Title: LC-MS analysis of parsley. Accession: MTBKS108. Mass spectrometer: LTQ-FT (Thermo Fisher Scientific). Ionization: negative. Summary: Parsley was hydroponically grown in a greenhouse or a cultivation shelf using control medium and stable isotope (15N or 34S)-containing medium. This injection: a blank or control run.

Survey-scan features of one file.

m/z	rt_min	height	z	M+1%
690.624	8.81	8.1e2	-	-
736.668	8.81	7.9e2	-	-
650.004	8.85	1.1e3	-	-
613.890	8.85	8.9e2	-	-
526.184	8.89	8.1e2	-	-
307.856	8.89	7.4e2	-	-
581.572	8.89	7.2e2	-	-
581.599	8.94	1.0e3	-	-
650.019	8.94	8.4e2	-	-
613.909	8.94	8.0e2	-	-
736.687	8.94	7.1e2	-	-
581.609	9.07	1.4e3	-	-
526.218	9.07	1.3e3	-	-
650.032	9.07	1.3e3	-	-
736.708	9.07	9.3e2	-	-
480.460	9.07	8.7e2	-	-
613.924	9.07	8.5e2	-	-
552.528	9.11	7.6e2	-	-
581.631	9.15	9.5e2	-	-
526.237	9.15	8.2e2	-	-
613.917	9.24	9.4e2	-	-
1381.277	9.24	9.1e2	-	-
736.700	9.24	8.6e2	-	-
304.914	9.29	2.3e3	-	-
288.936	9.29	1.9e3	-	-
320.886	9.29	1.0e3	-	-
174.956	9.29	8.1e2	-	-
526.227	9.29	7.7e2	-	-
174.956	9.36	9.8e2	-	-
581.592	9.50	9.1e2	-	-
650.013	9.50	7.2e2	-	-
526.222	9.71	1.1e3	-	-
581.624	9.75	1.1e3	-	-
650.048	9.75	1.0e3	-	-
1381.310	9.75	8.9e2	-	-
690.636	9.95	7.8e2	-	-
650.020	10.03	1.0e3	-	-
480.451	10.08	7.9e2	-	-
581.586	10.12	1.1e3	-	-
1381.218	10.12	8.0e2	-	-
